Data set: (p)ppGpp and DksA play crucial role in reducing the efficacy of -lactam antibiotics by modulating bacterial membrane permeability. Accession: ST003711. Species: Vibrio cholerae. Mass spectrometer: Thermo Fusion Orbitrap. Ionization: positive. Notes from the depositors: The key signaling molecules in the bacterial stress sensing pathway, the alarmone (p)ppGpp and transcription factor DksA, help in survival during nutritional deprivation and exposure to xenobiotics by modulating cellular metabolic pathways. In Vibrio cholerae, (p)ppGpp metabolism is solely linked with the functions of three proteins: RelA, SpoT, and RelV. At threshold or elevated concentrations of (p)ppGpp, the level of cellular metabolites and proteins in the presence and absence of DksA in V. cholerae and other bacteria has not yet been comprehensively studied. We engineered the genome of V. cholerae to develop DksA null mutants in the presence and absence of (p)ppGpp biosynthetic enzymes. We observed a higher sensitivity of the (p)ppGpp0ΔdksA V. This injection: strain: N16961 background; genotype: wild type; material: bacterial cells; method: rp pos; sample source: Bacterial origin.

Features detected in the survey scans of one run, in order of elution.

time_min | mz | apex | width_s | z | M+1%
1.69 | 157.0132 | 2.7e4 | 11 | - | -
1.69 | 139.0027 | 2.7e4 | 12 | - | -
1.69 | 99.1170 | 2.6e4 | 274 | - | -
1.69 | 262.9979 | 2.2e4 | 11 | - | -
1.69 | 236.9983 | 1.6e4 | 14 | - | -
1.69 | 224.1142 | 1.5e4 | 9 | - | -
1.69 | 205.1183 | 1.4e4 | 11 | - | -
1.69 | 230.9902 | 1.4e4 | 7 | - | -
1.69 | 282.9303 | 1.4e4 | 14 | - | -
1.69 | 116.9474 | 8.1e3 | 48 | - | -
1.69 | 243.2319 | 6.7e3 | 18 | - | -
1.75 | 247.1289 | 1.7e4 | 12 | - | -
1.75 | 373.0808 | 1.3e4 | 41 | - | -
1.78 | 167.0554 | 1.8e4 | 161 | - | -
1.78 | 125.1326 | 1.4e4 | 222 | - | -
1.78 | 163.0390 | 9.7e3 | 125 | - | -
1.78 | 237.1848 | 9.6e3 | 63 | - | -
1.78 | 142.0863 | 6.8e3 | 35 | - | -
1.78 | 196.1777 | 6.5e3 | 14 | - | -
1.78 | 97.0077 | 6.2e3 | 23 | - | -
1.78 | 115.0867 | 6.1e3 | 58 | - | -
1.81 | 77.0599 | 1.6e4 | 235 | - | -
1.81 | 344.0912 | 1.1e4 | 14 | - | -
1.81 | 164.1362 | 8.2e3 | 30 | - | -
1.81 | 175.9606 | 7.5e3 | 19 | - | -
1.81 | 88.0394 | 6.8e3 | 25 | - | -
1.81 | 194.1468 | 6.1e3 | 18 | - | -
1.84 | 152.0319 | 2.0e4 | 9 | - | -
1.84 | 282.2792 | 1.2e4 | 63 | - | -
1.84 | 191.1794 | 7.8e3 | 11 | - | -
1.84 | 241.1798 | 7.7e3 | 25 | - | -
1.84 | 332.5619 | 7.2e3 | 12 | - | -
1.84 | 130.1308 | 6.8e3 | 19 | - | -
1.84 | 327.0082 | 5.8e3 | 16 | - | -
1.87 | 163.1118 | 1.8e4 | 191 | - | -
1.87 | 281.0511 | 1.6e4 | 185 | - | -
1.87 | 290.1347 | 1.5e4 | 9 | - | -
1.87 | 213.2213 | 1.2e4 | 215 | - | -
1.87 | 140.0319 | 7.6e3 | 18 | - | -
1.87 | 142.1672 | 7.3e3 | 69 | - | -
1.87 | 175.0965 | 7.2e3 | 46 | - | -
1.87 | 143.9968 | 6.9e3 | 14 | - | -
1.87 | 246.1449 | 6.8e3 | 9 | - | -
1.87 | 267.2319 | 6.5e3 | 11 | - | -
1.90 | 245.9488 | 8.4e3 | 9 | - | -
1.90 | 174.0761 | 6.1e3 | 19 | - | -
1.92 | 390.1108 | 2.5e4 | 187 | - | -
1.92 | 278.1833 | 7.1e3 | 19 | - | -
1.92 | 158.9739 | 7.1e3 | 21 | - | -
1.92 | 316.1334 | 6.9e3 | 19 | - | -
1.95 | 270.0139 | 2.3e4 | 9 | - | -
1.95 | 280.0582 | 1.3e4 | 9 | - | -
1.95 | 187.1693 | 9.7e3 | 168 | - | -
1.95 | 310.2071 | 8.3e3 | 16 | - | -
1.95 | 116.0166 | 6.7e3 | 21 | - | -
1.95 | 145.0859 | 6.7e3 | 23 | - | -
1.95 | 123.9454 | 6.3e3 | 11 | - | -
1.95 | 111.0554 | 6.0e3 | 34 | - | -
1.95 | 392.2879 | 5.7e3 | 11 | - | -
1.98 | 245.1133 | 1.7e4 | 16 | - | -
1.98 | 103.0391 | 1.4e4 | 238 | - | -
1.98 | 298.0861 | 1.3e4 | 184 | - | -
1.98 | 253.2526 | 8.7e3 | 162 | - | -
1.98 | 455.4072 | 6.9e3 | 16 | - | -
1.98 | 139.9633 | 6.6e3 | 14 | - | -
1.98 | 93.0128 | 5.6e3 | 19 | - | -
2.01 | 464.1432 | 1.6e4 | 390 | - | -
2.01 | 255.1721 | 1.0e4 | 154 | - | -
2.01 | 233.1132 | 9.5e3 | 11 | - | -
2.01 | 211.1329 | 7.1e3 | 9 | - | -
2.01 | 243.1955 | 6.6e3 | 12 | - | -
2.01 | 257.2112 | 6.3e3 | 16 | - | -
2.04 | 332.2796 | 8.3e3 | 102 | - | -
2.04 | 354.0576 | 8.2e3 | 14 | - | -
2.04 | 182.9852 | 7.4e3 | 14 | - | -
2.04 | 136.1202 | 6.5e3 | 35 | - | -
2.04 | 122.9295 | 5.7e3 | 11 | - | -
2.04 | 252.1887 | 5.5e3 | 12 | - | -
2.07 | 107.9505 | 1.2e4 | 131 | - | -
2.07 | 115.0503 | 8.0e3 | 34 | - | -
2.07 | 173.0799 | 7.9e3 | 19 | - | -
2.07 | 213.9227 | 7.5e3 | 19 | - | -
2.07 | 226.0975 | 6.5e3 | 35 | - | -
2.07 | 166.0944 | 5.9e3 | 16 | - | -
2.07 | 125.9611 | 5.7e3 | 12 | - | -
2.10 | 193.1223 | 1.2e4 | 99 | - | -
2.10 | 442.3010 | 5.7e3 | 18 | - | -
2.13 | 197.1900 | 1.5e4 | 341 | - | -
2.13 | 286.2822 | 8.9e3 | 102 | - | -
2.13 | 300.0613 | 8.0e3 | 39 | - | -
2.13 | 237.1848 | 7.8e3 | 50 | - | -
2.13 | 90.0632 | 7.6e3 | 55 | - | -
2.13 | 200.1757 | 5.8e3 | 7 | - | -
2.16 | 141.0158 | 3.9e4 | 9 | - | -
2.16 | 275.0075 | 3.7e4 | 7 | - | -
2.16 | 249.9771 | 2.7e4 | 9 | - | -
2.16 | 115.0391 | 2.7e4 | 12 | - | -
2.16 | 207.0080 | 1.8e4 | 9 | - | -
2.16 | 208.9299 | 1.7e4 | 9 | - | -
2.16 | 203.0855 | 1.5e4 | 11 | - | -
2.16 | 122.0682 | 1.5e4 | 213 | - | -
2.16 | 187.0087 | 1.4e4 | 11 | - | -
2.16 | 173.1536 | 1.4e4 | 206 | - | -
2.19 | 235.9614 | 2.1e4 | 9 | - | -
2.19 | 286.0898 | 1.8e4 | 9 | - | -
2.19 | 71.0493 | 1.7e4 | 240 | - | -
2.19 | 174.9914 | 1.3e4 | 7 | - | -
2.19 | 272.2302 | 6.6e3 | 25 | - | -
2.22 | 264.1078 | 1.1e4 | 9 | - | -
2.22 | 246.0973 | 8.8e3 | 9 | - | -
2.22 | 161.1172 | 7.8e3 | 39 | - | -
2.25 | 188.1156 | 3.8e4 | 16 | - | -
2.25 | 217.1183 | 3.7e4 | 16 | - | -
2.25 | 239.1490 | 8.4e3 | 83 | - | -
2.25 | 83.0493 | 8.3e3 | 72 | - | -
2.28 | 158.9739 | 8.1e3 | 95 | - | -
2.28 | 104.0343 | 7.6e3 | 80 | - | -
2.28 | 164.1362 | 6.3e3 | 35 | - | -
2.28 | 521.1365 | 6.1e3 | 18 | - | -
2.31 | 374.1032 | 1.3e4 | 97 | - | -
2.31 | 107.0493 | 1.3e4 | 178 | - | -
2.31 | 225.0429 | 1.2e4 | 180 | - | -
2.31 | 100.0394 | 1.0e4 | 203 | - | -
2.31 | 122.9295 | 7.0e3 | 23 | - | -
2.31 | 316.1332 | 6.6e3 | 16 | - | -
2.34 | 139.1482 | 1.6e4 | 184 | - | -
2.34 | 175.0358 | 7.3e3 | 53 | - | -
2.34 | 163.9651 | 6.6e3 | 11 | - | -
2.37 | 224.0670 | 2.5e4 | 157 | - | -
2.37 | 86.9929 | 2.0e4 | 138 | - | -
2.37 | 163.0182 | 1.5e4 | 242 | - | -
2.37 | 273.1674 | 7.0e3 | 35 | - | -
2.37 | 449.1214 | 6.6e3 | 14 | - | -
2.37 | 173.0803 | 6.6e3 | 23 | - | -
2.40 | 126.0550 | 1.4e4 | 267 | - | -
2.40 | 159.1128 | 1.2e4 | 249 | - | -
2.40 | 139.0390 | 9.1e3 | 58 | - | -
2.40 | 329.0293 | 7.9e3 | 11 | - | -
2.40 | 331.2844 | 6.8e3 | 19 | - | -
2.40 | 145.0972 | 6.1e3 | 18 | - | -
2.43 | 267.0588 | 4.1e4 | 14 | - | -
2.43 | 199.2056 | 2.1e4 | 208 | - | -
2.43 | 277.2487 | 1.8e4 | 125 | - | -
2.43 | 343.9939 | 1.1e4 | 9 | - | -
2.46 | 183.1744 | 2.5e4 | 406 | - | -
2.46 | 218.2196 | 1.2e4 | 231 | - | -
2.46 | 184.9855 | 1.0e4 | 97 | - | -
2.46 | 116.9474 | 9.1e3 | 51 | - | -
2.46 | 144.1101 | 7.2e3 | 27 | - | -
2.46 | 81.0448 | 7.1e3 | 35 | - | -
2.46 | 345.0018 | 6.8e3 | 7 | - | -
2.46 | 70.0652 | 6.2e3 | 14 | - | -
2.48 | 163.9403 | 3.7e4 | 104 | - | -
2.48 | 278.5726 | 3.4e4 | 23 | - | -
2.48 | 119.0856 | 2.6e4 | 178 | - | -
2.48 | 265.2526 | 1.1e4 | 428 | - | -
2.48 | 151.0088 | 7.3e3 | 95 | - | -
2.48 | 175.1481 | 6.5e3 | 65 | - | -
2.48 | 177.1274 | 5.9e3 | 16 | - | -
2.51 | 146.9376 | 3.9e4 | 134 | - | -
2.51 | 134.9869 | 2.7e4 | 122 | - | -
2.51 | 183.1015 | 1.5e4 | 18 | - | -
2.51 | 141.0547 | 9.3e3 | 120 | - | -
2.51 | 213.9227 | 8.4e3 | 55 | - | -
2.51 | 225.1486 | 7.4e3 | 48 | - | -
2.51 | 197.1161 | 6.4e3 | 21 | - | -
2.51 | 253.1798 | 6.2e3 | 19 | - | -
2.54 | 141.0910 | 2.6e4 | 21 | - | -
2.54 | 258.2509 | 1.4e4 | 131 | - | -
2.54 | 131.1067 | 1.0e4 | 148 | - | -
2.54 | 369.3517 | 9.6e3 | 30 | - | -
2.54 | 278.1833 | 8.1e3 | 76 | - | -
2.54 | 307.1123 | 7.9e3 | 60 | - | -
2.54 | 105.0699 | 6.3e3 | 21 | - | -
2.54 | 203.9716 | 5.7e3 | 16 | - | -
2.54 | 221.1173 | 5.5e3 | 12 | - | -
2.57 | 120.9809 | 3.4e4 | 180 | - | -
2.57 | 90.9478 | 3.2e4 | 132 | - | -
2.57 | 229.2162 | 1.4e4 | 203 | - | -
2.57 | 161.0961 | 1.2e4 | 357 | - | -
2.57 | 176.9706 | 1.0e4 | 154 | - | -
2.57 | 141.0139 | 8.0e3 | 44 | - | -
2.57 | 201.1122 | 8.0e3 | 35 | - | -
2.57 | 191.1794 | 6.9e3 | 41 | - | -
2.57 | 125.9611 | 6.5e3 | 30 | - | -
2.57 | 140.9401 | 6.3e3 | 25 | - | -
2.60 | 221.1900 | 1.9e4 | 457 | - | -
2.60 | 227.2370 | 1.8e4 | 201 | - | -
2.60 | 93.0700 | 1.7e4 | 194 | - | -
2.60 | 215.2006 | 1.0e4 | 175 | - | -
2.60 | 179.1067 | 9.4e3 | 113 | - | -
2.60 | 175.9606 | 8.2e3 | 14 | - | -
2.60 | 203.1066 | 7.2e3 | 16 | - | -
2.60 | 163.0754 | 7.2e3 | 34 | - | -
2.60 | 158.9613 | 7.0e3 | 21 | - | -
2.60 | 242.2195 | 6.3e3 | 18 | - | -
2.60 | 140.0342 | 5.7e3 | 32 | - | -
2.63 | 165.0910 | 4.7e4 | 85 | - | -
2.63 | 249.1850 | 2.3e4 | 157 | - | -
2.63 | 184.9693 | 1.2e4 | 97 | - | -
2.63 | 213.1486 | 1.1e4 | 332 | - | -
2.63 | 193.1220 | 1.0e4 | 9 | - | -
2.63 | 223.0965 | 7.9e3 | 53 | - | -
2.63 | 200.9723 | 7.6e3 | 92 | - | -
2.63 | 373.0806 | 7.1e3 | 78 | - | -
2.63 | 104.0707 | 6.3e3 | 55 | - | -
2.66 | 225.2213 | 1.5e4 | 522 | - | -
2.66 | 100.0839 | 1.3e4 | 217 | - | -
2.66 | 150.0583 | 7.8e3 | 23 | - | -
2.66 | 173.0796 | 6.5e3 | 16 | - | -
2.66 | 108.9139 | 6.1e3 | 12 | - | -
2.69 | 106.9921 | 2.0e4 | 118 | - | -
2.69 | 139.1392 | 7.4e3 | 34 | - | -
2.69 | 248.9674 | 6.9e3 | 37 | - | -
2.72 | 356.0691 | 1.5e4 | 53 | - | -
2.72 | 151.1482 | 1.3e4 | 272 | - | -
2.72 | 143.1180 | 9.1e3 | 9 | - | -
2.72 | 115.0867 | 8.3e3 | 46 | - | -
2.72 | 272.2302 | 6.5e3 | 23 | - | -
2.75 | 191.9719 | 3.2e4 | 267 | - | -
2.75 | 159.9692 | 3.1e4 | 235 | - | -
2.75 | 82.0734 | 2.5e4 | 291 | - | -
2.75 | 132.9983 | 2.3e4 | 129 | - | -
2.75 | 161.9696 | 1.7e4 | 207 | - | -
2.75 | 195.9665 | 1.5e4 | 150 | - | -
2.75 | 211.2057 | 1.1e4 | 219 | - | -
2.75 | 172.9924 | 1.1e4 | 115 | - | -
2.75 | 165.1638 | 1.1e4 | 171 | - | -
2.75 | 253.0319 | 1.0e4 | 18 | - | -
2.75 | 192.9794 | 8.4e3 | 27 | - | -
2.75 | 166.0944 | 8.0e3 | 35 | - | -
2.75 | 158.1257 | 6.9e3 | 23 | - | -
2.75 | 436.0867 | 5.8e3 | 12 | - | -
2.78 | 185.1900 | 1.9e4 | 215 | - | -
2.78 | 105.9349 | 1.2e4 | 129 | - | -
2.78 | 201.1849 | 1.1e4 | 175 | - | -
2.78 | 86.1047 | 9.5e3 | 168 | - | -
2.78 | 193.1219 | 8.9e3 | 16 | - | -
2.78 | 165.1386 | 7.9e3 | 164 | - | -
2.81 | 152.9975 | 2.5e4 | 117 | - | -
2.81 | 183.1015 | 1.3e4 | 25 | - | -
2.81 | 108.0809 | 1.3e4 | 344 | - | -
2.81 | 153.9559 | 8.6e3 | 67 | - | -
2.81 | 174.1277 | 7.1e3 | 19 | - | -
2.84 | 165.0547 | 4.1e4 | 12 | - | -
2.84 | 105.0034 | 3.3e4 | 136 | - | -
2.84 | 135.9454 | 2.7e4 | 110 | - | -
2.84 | 176.0376 | 2.0e4 | 12 | - | -
2.84 | 123.0441 | 1.4e4 | 65 | - | -
2.84 | 362.1387 | 1.4e4 | 155 | - | -
2.84 | 163.1481 | 1.1e4 | 242 | - | -
2.84 | 223.0965 | 1.1e4 | 16 | - | -
2.84 | 185.1649 | 1.0e4 | 11 | - | -
2.84 | 237.1846 | 6.1e3 | 9 | - | -
2.84 | 123.9454 | 5.8e3 | 28 | - | -
2.87 | 136.0757 | 3.4e4 | 12 | - | -
2.87 | 125.0026 | 1.3e4 | 113 | - | -
2.87 | 181.9508 | 8.9e3 | 94 | - | -
2.87 | 316.1334 | 8.8e3 | 19 | - | -
2.87 | 117.1023 | 8.8e3 | 14 | - | -
2.87 | 173.0800 | 7.1e3 | 16 | - | -
2.87 | 175.0965 | 6.9e3 | 25 | - | -
2.87 | 431.0682 | 6.4e3 | 11 | - | -
2.87 | 158.0028 | 6.3e3 | 26 | - | -
2.87 | 145.9545 | 6.3e3 | 28 | - | -
2.87 | 197.1173 | 6.2e3 | 14 | - | -
2.87 | 136.1202 | 5.9e3 | 25 | - | -
2.90 | 171.1744 | 2.1e4 | 194 | - | -
2.90 | 74.0683 | 1.1e4 | 125 | - | -
2.90 | 90.0632 | 9.0e3 | 35 | - | -
2.90 | 125.0710 | 7.9e3 | 55 | - | -
2.90 | 182.9851 | 7.7e3 | 74 | - | -
2.90 | 243.1955 | 7.0e3 | 41 | - | -
2.90 | 241.2049 | 7.0e3 | 25 | - | -
2.93 | 149.0449 | 1.5e4 | 136 | - | -
2.93 | 281.2476 | 1.2e4 | 291 | - | -
2.93 | 91.0543 | 5.9e3 | 21 | - | -
2.96 | 299.1264 | 9.3e3 | 129 | - | -
2.96 | 237.1846 | 9.3e3 | 26 | - | -
2.99 | 259.0925 | 1.8e4 | 12 | - | -
2.99 | 112.0839 | 6.7e3 | 34 | - | -
3.04 | 133.1012 | 2.4e4 | 14 | - | -
3.04 | 193.1221 | 1.1e4 | 25 | - | -
3.04 | 70.0653 | 7.1e3 | 21 | - | -
3.04 | 173.0921 | 6.9e3 | 14 | - | -
3.04 | 145.0860 | 6.6e3 | 62 | - | -
3.07 | 147.9657 | 8.6e3 | 115 | - | -
3.07 | 252.1887 | 6.7e3 | 39 | - | -
3.10 | 248.0765 | 2.7e4 | 12 | - | -
3.10 | 323.0639 | 2.5e4 | 16 | - | -
3.10 | 167.9716 | 2.4e4 | 136 | - | -
3.10 | 247.2268 | 9.7e3 | 102 | - | -
3.10 | 211.1329 | 7.9e3 | 49 | - | -
3.10 | 142.1672 | 6.5e3 | 16 | - | -
3.10 | 207.0765 | 6.0e3 | 12 | - | -
3.13 | 235.2461 | 2.1e4 | 251 | - | -
3.13 | 95.0492 | 8.2e3 | 71 | - | -
3.13 | 226.0975 | 7.8e3 | 92 | - | -
3.13 | 142.0863 | 7.0e3 | 11 | - | -
3.13 | 81.0448 | 6.6e3 | 23 | - | -
3.13 | 248.9673 | 6.0e3 | 12 | - | -
3.16 | 613.1594 | 4.7e4 | 19 | 1 | 27
3.16 | 156.1464 | 1.1e4 | 429 | - | -
3.16 | 189.9923 | 1.1e4 | 131 | - | -
3.16 | 192.9794 | 8.6e3 | 46 | - | -
3.16 | 270.2509 | 6.8e3 | 30 | - | -
3.19 | 220.0638 | 3.7e4 | 11 | - | -
3.19 | 154.0839 | 1.5e4 | 7 | - | -
3.19 | 84.0809 | 1.0e4 | 140 | - | -
3.19 | 243.2319 | 8.3e3 | 39 | - | -
3.19 | 143.0815 | 7.7e3 | 48 | - | -
3.19 | 331.2844 | 7.0e3 | 28 | - | -
3.19 | 163.0754 | 6.9e3 | 18 | - | -
3.22 | 406.3528 | 1.5e4 | 7 | - | -
3.22 | 265.0853 | 1.5e4 | 7 | - | -
3.22 | 357.0670 | 1.0e4 | 171 | - | -
3.22 | 138.0550 | 8.0e3 | 92 | - | -
3.22 | 172.1413 | 7.7e3 | 72 | - | -
3.22 | 174.1277 | 7.7e3 | 18 | - | -
3.22 | 369.3518 | 7.2e3 | 28 | - | -
3.22 | 231.1955 | 5.4e3 | 14 | - | -
3.25 | 291.1187 | 1.0e4 | 9 | - | -
3.25 | 119.0703 | 9.8e3 | 88 | - | -
3.25 | 72.9372 | 6.1e3 | 12 | - | -
3.28 | 111.0234 | 2.8e4 | 199 | - | -
3.28 | 133.1013 | 2.6e4 | 256 | - | -
3.28 | 131.9505 | 1.4e4 | 131 | - | -
3.28 | 149.1325 | 1.2e4 | 405 | - | -
3.28 | 127.0503 | 9.3e3 | 14 | - | -
3.28 | 193.1220 | 9.2e3 | 30 | - | -
3.28 | 225.1839 | 9.0e3 | 110 | - | -
3.28 | 243.1955 | 7.1e3 | 72 | - | -
3.31 | 227.1642 | 8.5e3 | 124 | - | -
3.31 | 112.0839 | 7.7e3 | 12 | - | -
3.31 | 117.1023 | 6.7e3 | 21 | - | -
3.34 | 282.2792 | 9.6e3 | 118 | - | -
3.34 | 90.0632 | 7.7e3 | 9 | - | -
3.34 | 161.1172 | 7.4e3 | 26 | - | -
3.34 | 327.0081 | 6.4e3 | 88 | - | -
3.37 | 169.0471 | 2.5e4 | 9 | - | -
3.37 | 176.9845 | 2.4e4 | 265 | - | -
3.37 | 195.1380 | 1.1e4 | 251 | - | -
3.37 | 131.0340 | 6.9e3 | 14 | - | -
3.37 | 110.0601 | 5.9e3 | 21 | - | -
3.40 | 139.0182 | 2.9e4 | 436 | - | -
3.40 | 146.9740 | 1.3e4 | 235 | - | -
3.40 | 237.1847 | 8.5e3 | 44 | - | -
3.40 | 267.2320 | 7.5e3 | 19 | - | -
3.40 | 115.0503 | 7.3e3 | 72 | - | -
3.40 | 203.1430 | 6.8e3 | 19 | - | -
3.43 | 313.1143 | 1.3e4 | 9 | - | -
3.43 | 110.1046 | 1.2e4 | 292 | - | -
3.43 | 140.9401 | 8.9e3 | 34 | - | -
3.43 | 164.1362 | 8.0e3 | 32 | - | -
3.43 | 175.0965 | 7.0e3 | 14 | - | -
3.43 | 223.0965 | 6.2e3 | 28 | - | -
3.46 | 276.1555 | 2.1e4 | 9 | - | -
3.46 | 237.2213 | 1.7e4 | 521 | - | -
3.46 | 455.4072 | 9.8e3 | 83 | - | -
3.46 | 201.1121 | 9.3e3 | 42 | - | -
3.46 | 147.9657 | 6.9e3 | 9 | - | -
3.49 | 215.1390 | 3.6e4 | 7 | - | -
3.49 | 116.0165 | 7.6e3 | 18 | - | -
3.49 | 148.0604 | 6.9e3 | 21 | - | -
3.49 | 159.0131 | 6.6e3 | 18 | - | -
3.52 | 227.9383 | 2.7e4 | 155 | - | -
3.52 | 141.0910 | 2.6e4 | 23 | - | -
3.52 | 183.1015 | 1.5e4 | 76 | - | -
3.52 | 245.9489 | 9.3e3 | 74 | - | -
3.52 | 145.0860 | 8.5e3 | 21 | - | -
3.52 | 98.0601 | 5.3e3 | 14 | - | -
3.54 | 149.0962 | 1.5e4 | 229 | - | -
3.54 | 346.1609 | 1.1e4 | 7 | - | -
3.54 | 144.1100 | 7.7e3 | 12 | - | -
3.54 | 112.0758 | 7.5e3 | 85 | - | -
3.57 | 269.1014 | 3.8e4 | 7 | - | -
3.57 | 290.0861 | 2.7e4 | 9 | - | -
3.60 | 230.6294 | 3.0e4 | 7 | - | -
3.60 | 193.0287 | 1.5e4 | 179 | - | -
3.60 | 265.2162 | 5.8e3 | 14 | - | -
3.63 | 141.0909 | 2.7e4 | 7 | - | -
3.63 | 177.9923 | 2.3e4 | 260 | - | -
3.63 | 159.1016 | 1.4e4 | 463 | - | -
3.63 | 193.1220 | 9.7e3 | 32 | - | -
3.63 | 150.0583 | 8.4e3 | 55 | - | -
3.63 | 139.9633 | 8.3e3 | 39 | - | -
3.63 | 104.0707 | 8.2e3 | 19 | - | -
3.63 | 122.9739 | 7.0e3 | 12 | - | -
3.63 | 81.0448 | 7.0e3 | 21 | - | -
3.66 | 178.9638 | 3.7e4 | 145 | - | -
3.66 | 118.0500 | 1.8e4 | 364 | - | -
3.66 | 253.2164 | 1.5e4 | 461 | - | -
3.66 | 680.1101 | 1.3e4 | 41 | - | -
3.66 | 177.0070 | 1.1e4 | 150 | - | -
3.66 | 102.1278 | 8.9e3 | 26 | - | -
3.66 | 111.0554 | 8.2e3 | 25 | - | -
3.66 | 310.2071 | 7.8e3 | 48 | - | -
3.66 | 225.1486 | 7.4e3 | 30 | - | -
3.66 | 166.9557 | 7.2e3 | 30 | - | -
3.69 | 140.0319 | 2.3e4 | 39 | - | -
